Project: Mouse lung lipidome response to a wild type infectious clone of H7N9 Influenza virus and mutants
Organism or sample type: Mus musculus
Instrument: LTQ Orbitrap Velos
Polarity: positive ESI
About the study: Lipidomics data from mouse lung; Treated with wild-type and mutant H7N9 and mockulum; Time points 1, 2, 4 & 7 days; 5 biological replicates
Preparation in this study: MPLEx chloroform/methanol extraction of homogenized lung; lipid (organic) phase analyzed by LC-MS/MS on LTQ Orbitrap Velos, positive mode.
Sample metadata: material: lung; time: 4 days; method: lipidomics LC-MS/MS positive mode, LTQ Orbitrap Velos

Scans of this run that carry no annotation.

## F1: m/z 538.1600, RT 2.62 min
strong (>30%): 505.0986 521.1270
medium (5-30%): 281.0386 283.0286 521.7839
weak (<5%): 282.0491 408.2551 417.2191 493.3051 494.1896 503.5057 506.1819 520.0693

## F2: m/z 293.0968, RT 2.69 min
strong (>30%): 160.0444
medium (5-30%): 214.9726 247.0700 248.1768 261.0348 275.1280
weak (<5%): 132.0415 149.1879 197.0296 229.0172 237.1498 251.9417 265.2222 273.9991 276.1520

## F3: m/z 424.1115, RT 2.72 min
strong (>30%): 314.0698 392.0520
medium (5-30%): 210.0042 306.0261 361.2517 379.1998 380.2805 406.2152 407.3078
weak (<5%): 195.0034 314.9807 325.3412 360.3953 368.1339 369.0488 373.9909 378.1976 415.3536

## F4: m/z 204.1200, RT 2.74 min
strong (>30%): 145.0280
medium (5-30%): 85.0484 186.1109
weak (<5%): 126.0585 144.0485 187.2073

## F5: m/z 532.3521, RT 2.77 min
strong (>30%): 375.1706 431.2328
medium (5-30%): 487.2950
weak (<5%): 319.1079 532.3526

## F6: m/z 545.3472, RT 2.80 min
strong (>30%): 489.2490 500.2855 527.3051
medium (5-30%): 244.1221 327.1703 373.2078 420.3797 428.3806 446.3912 450.2874 464.2701 481.8110 482.4485 483.5165 485.2310 504.4178 513.3890 528.4891

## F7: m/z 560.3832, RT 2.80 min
strong (>30%): 487.3885 497.3857 515.3541 542.3136 543.3390
medium (5-30%): 223.0716 227.1326 269.1444 388.3143 431.2633 435.2875 445.4757 479.3239 504.2844 516.3658 525.4645 528.3380 529.2126

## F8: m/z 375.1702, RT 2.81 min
strong (>30%): 263.0454 319.1080
medium (5-30%): 375.1706

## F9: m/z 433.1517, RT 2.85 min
strong (>30%): 279.1011 321.0191 377.1347
medium (5-30%): 215.1344 223.0350 244.9874 335.1839
weak (<5%): 147.0787 159.0253 187.0857 189.1792 227.0416 271.2191 321.8957 323.0036 376.2304 415.2615 416.2526

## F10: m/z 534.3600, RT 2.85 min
strong (>30%): 376.1730 377.1763 432.2364 433.2383 489.3014
medium (5-30%): 375.1685 488.2964 534.3580
weak (<5%): 103.9684 165.0297 263.0321 294.1808 321.1202 354.7072 365.7910 373.1331 420.1933 431.2302

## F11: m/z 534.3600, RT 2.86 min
strong (>30%): 488.3844 489.3155
medium (5-30%): 432.2831 433.2741 490.0288
weak (<5%): 376.2086 431.2626 487.4396 516.3395 517.3538

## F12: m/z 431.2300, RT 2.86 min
strong (>30%): 319.1079 375.1703
medium (5-30%): 98.9838
weak (<5%): 208.9521 210.9489 263.0445 431.2314

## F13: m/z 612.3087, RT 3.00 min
strong (>30%): 375.1703 431.2326
medium (5-30%): 319.1081 487.2949
weak (<5%): 126.0213 221.0831 355.0678 356.0692 357.0659

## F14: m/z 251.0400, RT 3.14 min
strong (>30%): 125.9861 175.0816 233.1448
medium (5-30%): 117.1122 123.0354 137.0736 177.0616 193.1820 205.2078 208.1187 209.0894 215.1136 223.1692
weak (<5%): 127.1444 135.1510 149.0827 167.0671 173.1951

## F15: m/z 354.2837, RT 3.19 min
strong (>30%): 103.0503 175.0362 337.2208
medium (5-30%): 336.3665
weak (<5%): 228.0429 309.2735

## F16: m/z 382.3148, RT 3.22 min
strong (>30%): 103.0475 175.0499 337.1998 364.2506 365.3391
medium (5-30%): 319.3138 338.1543 346.3735 347.2758 350.1558
weak (<5%): 226.1956 244.1302 283.2755 294.0076 306.1969 322.2877 340.1789 373.7811

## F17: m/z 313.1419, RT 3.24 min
strong (>30%): 205.0022 295.1804
medium (5-30%): 91.0517 128.9988 148.9572 171.0285 183.0487 201.1261 213.0472 225.0932 239.1605 253.0551 267.1579 277.1886 281.1608 296.2162
weak (<5%): 241.2082 269.2116

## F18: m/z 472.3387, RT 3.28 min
strong (>30%): 399.2711 409.3477 427.4384
medium (5-30%): 340.4117 341.1454 354.9914 367.2789 391.3859 400.4317 412.1340 414.3374 428.3382 437.1165 440.3181 454.2826 455.3506
weak (<5%): 406.1193 441.1745

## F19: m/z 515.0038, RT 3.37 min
strong (>30%): 186.9942 268.9968
medium (5-30%): 104.9918 120.9660 144.9269 160.9004 202.9684 254.9151 258.1101 284.9713 456.7966
weak (<5%): 210.8790 223.9939 317.2065 372.1415 414.7848 431.7784 479.8932

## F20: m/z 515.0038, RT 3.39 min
strong (>30%): 350.9307 433.0251
medium (5-30%): 335.0224 350.1011 416.9282 455.0558 456.9878 470.9421 492.8966 497.2501
weak (<5%): 258.1307 339.0493 367.0356 427.2506 430.8566 482.4325 496.4358 498.2875

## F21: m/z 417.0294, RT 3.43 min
strong (>30%): 334.9349
medium (5-30%): 238.9639 318.9265 335.8553 356.7821 385.0990 399.1219
weak (<5%): 269.1196 285.1573 287.0764 293.2651 317.0320 332.9969 350.7938 373.1516 374.9529 382.3611 400.0587

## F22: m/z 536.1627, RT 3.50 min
strong (>30%): 149.0440 281.0495 299.0601 415.0343
medium (5-30%): 167.0543 221.0828 223.0622 239.0935 326.9643 341.0162 344.9743 359.0266
weak (<5%): 147.0650 225.0414 283.0298 355.0666 503.1020

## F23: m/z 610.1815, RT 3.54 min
strong (>30%): 149.0440 221.0829 285.0080 299.0601 355.0679
medium (5-30%): 167.0540 225.0410 239.0934 266.9973 281.0500 344.9740 400.9829 415.0361 418.9932
weak (<5%): 268.9769 326.9633 341.0193 359.0258

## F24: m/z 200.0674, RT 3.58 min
strong (>30%): 158.9328 182.1997
medium (5-30%): 140.0448 141.0630 158.0308 164.1022 183.2021
weak (<5%): 99.0250 142.1289 143.0867 154.1095 155.0300 157.0751 159.8134 165.1507 168.1007 172.1633 176.9568

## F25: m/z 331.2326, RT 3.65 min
strong (>30%): 185.0777
medium (5-30%): 187.0947 199.1214 256.1362 274.1255
weak (<5%): 110.0533 116.0982 185.8650 201.1616 253.0182 254.9227 286.2216 287.2283 288.1981 313.2388

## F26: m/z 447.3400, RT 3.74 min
strong (>30%): 141.0315 289.0633 431.0782
medium (5-30%): 99.0694 148.9575 307.1851 415.2300 429.2756 430.3116 438.4133
weak (<5%): 197.1384 237.0649 311.2521 359.1404 387.0817 402.7044 403.8416 431.9541

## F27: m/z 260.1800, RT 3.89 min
strong (>30%): 201.0722
medium (5-30%): 84.9859 201.8016 215.1779 228.0273 242.2599 243.1480 252.9252
weak (<5%): 134.9748 152.0882 171.1840 188.1268 197.1491 198.9553 203.0296 214.1155 216.2018 217.1725

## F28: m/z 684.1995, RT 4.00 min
strong (>30%): 149.0440 221.0830 225.0415 285.0087 341.0163 355.0676 359.0268
medium (5-30%): 167.0544 207.0311 223.0625 239.0930 266.9949 281.0499 299.0604 324.9836 400.9837 429.0850
weak (<5%): 418.9934

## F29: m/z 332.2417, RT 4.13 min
strong (>30%): 255.1315 273.1438 274.2838 315.1999
medium (5-30%): 145.1404 146.1323 153.1134 171.1978 217.1941 245.2100 256.1622 270.0897 287.3365 288.2164 291.2404 297.3036 316.1252 325.0943

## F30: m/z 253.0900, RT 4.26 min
strong (>30%): 235.0921
medium (5-30%): 125.1312 147.1603 179.2163 193.1689 195.0755 197.1034 207.1337 211.0489 217.2244 221.1098
weak (<5%): 123.1044 169.0935 175.0715 177.1114 208.0555 209.1796 236.0882

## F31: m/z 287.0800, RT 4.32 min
strong (>30%): 177.0216 269.1335
medium (5-30%): 187.1246 227.1958 231.1203 242.0137 255.2495 270.0379
weak (<5%): 96.9551 127.0325 139.0602 177.7907 200.2545 225.0032 229.1386 245.2553 252.1639 270.8011

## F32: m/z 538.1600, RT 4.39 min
strong (>30%): 149.0442 281.0498 282.0497 283.0471 299.0601 300.0606 301.0573 346.9727 417.0322
medium (5-30%): 147.0644 151.0408 167.0547 221.0829 223.0633 343.0135 344.9735 361.0242 416.0334

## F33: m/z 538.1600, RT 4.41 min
strong (>30%): 505.1682 521.1287
medium (5-30%): 281.0302 282.0771 283.0336
weak (<5%): 504.0944 506.1328 519.7603 522.1143

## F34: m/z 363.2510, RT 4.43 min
strong (>30%): 247.1084 345.2531
medium (5-30%): 149.0252 265.1454 318.1750 327.3633 331.1835
weak (<5%): 175.1258 189.1884 244.9527 279.9886 300.3062 307.2624 313.2809 315.2346 317.2942 319.2318 346.2955

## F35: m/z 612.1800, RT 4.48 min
strong (>30%): 221.0831 355.0676 357.0655
medium (5-30%): 149.0441 222.0831 223.0792 239.0935 281.0513 283.0482 285.0081 286.0083 287.0051 299.0602 300.0592 301.0574 356.0681 402.9825 417.0337

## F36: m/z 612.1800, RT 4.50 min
strong (>30%): 355.0633 356.0894 357.0686
medium (5-30%): 221.1227 281.1563 283.0125 579.2924 594.3940 595.1978
weak (<5%): 222.1123 357.7271 371.1193 372.1322 373.1986 395.4286 427.3963 531.3394 567.4772

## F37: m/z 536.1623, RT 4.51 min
strong (>30%): 149.0441 281.0497 299.0603 415.0344
medium (5-30%): 167.0545 221.0831 223.0624 239.0938 326.9640 341.0162 344.9744 359.0268
weak (<5%): 147.0649 225.0411 283.0287 355.0692 399.0026 503.1043

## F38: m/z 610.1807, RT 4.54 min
strong (>30%): 355.0678
medium (5-30%): 149.0440 221.0831 239.0934 281.0497 285.0080 299.0601 400.9827 415.0341 418.9925
weak (<5%): 167.0545 225.0430 266.9973 326.9623 344.9738 373.0777 425.3253 489.0495

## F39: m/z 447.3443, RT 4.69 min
strong (>30%): 141.0806 289.1401 307.1572 430.9569
medium (5-30%): 99.0999 148.9922 315.3137 343.1194 384.3281 402.1902 411.2302 429.2039
weak (<5%): 348.9404 383.4391 387.2459 389.2025 401.4720 403.3414

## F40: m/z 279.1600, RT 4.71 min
strong (>30%): 148.9710 205.0175 261.1449
medium (5-30%): 243.2346 251.2796
weak (<5%): 95.0699 159.1015 167.0172 173.1865 195.2035 216.1082 219.1502 221.1960 223.0494 229.2161 234.2189 237.1873 238.1272

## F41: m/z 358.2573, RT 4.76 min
strong (>30%): 300.2240 314.1324 341.3077 342.1906
medium (5-30%): 137.0944 138.0148 146.1016 155.1136 156.1706 264.1522 268.0888 275.2256 282.1966 296.2845 299.0870 301.0511 313.2156 323.3346

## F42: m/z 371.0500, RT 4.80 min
strong (>30%): 128.9725 241.1161 259.1458 329.0628
medium (5-30%): 111.0237 147.0297 268.2767 326.2694 353.1165 354.2342 355.0464
weak (<5%): 195.0102 227.2411 241.8547 260.1412 308.2713 325.2939 330.1693

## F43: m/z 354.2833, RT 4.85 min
strong (>30%): 103.0580 175.0310 337.2020
medium (5-30%): 309.1185 336.2158
weak (<5%): 213.9608 255.1343 266.9667 280.1362 291.2346 294.1481 295.3603 297.3217 308.2031 318.1445 319.3496 322.1692 338.1121

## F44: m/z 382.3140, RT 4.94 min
strong (>30%): 250.1107
medium (5-30%): 103.0749 161.1325 182.0487 194.0486
weak (<5%): 118.8642 125.8413 146.8450 161.0384 251.1140 275.8686

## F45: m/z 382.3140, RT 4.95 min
strong (>30%): 103.0844 175.1145 337.2061 364.2567 365.2554
medium (5-30%): 231.2286 250.1028 251.1308 279.0761 301.2443 319.2303 320.9384 322.1454 324.3051 338.1985 346.2730 347.2680 350.2028

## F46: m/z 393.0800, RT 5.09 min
strong (>30%): 337.0222 393.0845
medium (5-30%): 155.0097
weak (<5%): 95.0858 98.9838 100.0192 109.1008 135.8294 141.0685 151.0157 159.0806 163.0147 175.0152 181.0267 239.0441 260.9937 295.8236 311.3480

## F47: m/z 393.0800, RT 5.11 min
strong (>30%): 154.9638 336.9440
medium (5-30%): 113.1109 114.1263 149.8926 239.2355 281.2598 333.1669 357.1997 375.2668
weak (<5%): 149.0219 233.1378 262.1555 293.1442 335.1779 348.2256 349.2624 361.2497

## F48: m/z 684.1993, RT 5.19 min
strong (>30%): 341.0159 355.0677 359.0265
medium (5-30%): 149.0440 221.0827 225.0415 239.0933 281.0498 285.0073 299.0606 400.9822 418.9949 429.0856
weak (<5%): 167.0542 207.0283 223.0639 515.8718 678.9375

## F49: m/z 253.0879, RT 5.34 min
strong (>30%): 195.0164 235.1272
medium (5-30%): 97.1332 127.0145 151.1012 153.1098 177.0082 193.0750 211.1805 217.2572 225.2667 236.0651
weak (<5%): 133.0926 135.0983 147.0546 155.1680 189.1053 197.0925

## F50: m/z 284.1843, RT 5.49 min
strong (>30%): 239.0642 266.3033
medium (5-30%): 208.2076 224.1171 240.0214 252.2230 267.2177
weak (<5%): 155.0908 158.1084 166.1573 180.1240 183.0904 184.1733 203.1932 227.9544 242.2577 242.9668 265.1666

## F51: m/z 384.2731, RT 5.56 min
strong (>30%): 85.0735 163.1240 181.1546 339.2545
medium (5-30%): 103.0896 121.1351 145.0730 175.0862 177.1384 187.0670 205.2160 223.1833 307.1768 321.2080 325.1618 337.1309 366.2185 367.3303

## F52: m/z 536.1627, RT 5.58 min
strong (>30%): 149.0442 281.0500 299.0605 415.0349
medium (5-30%): 167.0546 221.0832 223.0624 239.0939 326.9644 341.0163 344.9748 359.0273
weak (<5%): 147.0649 225.0421 283.0278 297.0793 355.0683 503.1068

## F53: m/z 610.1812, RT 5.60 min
strong (>30%): 355.0680
medium (5-30%): 149.0441 221.0830 239.0935 281.0497 285.0082 299.0604 344.9750 400.9826 415.0343 418.9941
weak (<5%): 167.0549 184.0723 225.0411 266.9978 373.0744 425.3243 489.0530

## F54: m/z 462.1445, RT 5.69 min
strong (>30%): 445.1283
medium (5-30%): 399.2092 417.3022 444.2819
weak (<5%): 113.0576 133.1530 141.1273 157.1403 291.9718 332.2076 340.9695 377.0450 381.3053 404.2298 416.6737 426.1705 443.4009 445.9107

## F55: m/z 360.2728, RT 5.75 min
strong (>30%): 283.1677 301.1768 315.1457
medium (5-30%): 85.0093 143.0558 144.9564 163.1436 181.1561 199.0651 279.1790 297.1691 300.0219 316.1541 318.2187 342.2077 343.1299
weak (<5%): 322.0085 325.0821

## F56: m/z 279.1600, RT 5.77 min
strong (>30%): 205.0730 261.1753
medium (5-30%): 149.0079 163.1060 243.1385
weak (<5%): 151.0654 165.0990 167.0331 203.2346 205.7651 219.0873 221.1111 223.1621 233.2491 235.2697 237.0423 247.1075 262.1528

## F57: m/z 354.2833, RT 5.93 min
strong (>30%): 103.0488 175.0527 337.2364
medium (5-30%): 309.1344 336.3587
weak (<5%): 255.1499 267.1538 291.1396 296.2035 301.3135 318.2655 319.2095

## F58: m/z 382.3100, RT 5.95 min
strong (>30%): 103.0098 175.0334 337.2326 364.3334
medium (5-30%): 283.1302 297.0140 301.2733 308.2722 319.2384 320.1746 322.0989 323.0727 336.2140 346.1130 347.2042 350.2038 365.2767
weak (<5%): 351.0977

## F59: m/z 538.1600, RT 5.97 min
strong (>30%): 149.0440 281.0498 283.0467 299.0602 300.0610 301.0574 346.9725 417.0320
medium (5-30%): 147.0642 150.0428 151.0409 167.0546 221.0824 225.0443 282.0499 343.0143 344.9733 361.0237

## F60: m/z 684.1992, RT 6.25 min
strong (>30%): 221.0830 225.0415 341.0162 355.0683 359.0269 429.0862
medium (5-30%): 149.0440 167.0548 239.0941 281.0494 285.0086 299.0609 400.9815 418.9938 474.9978
weak (<5%): 223.0628 266.9988 415.0309
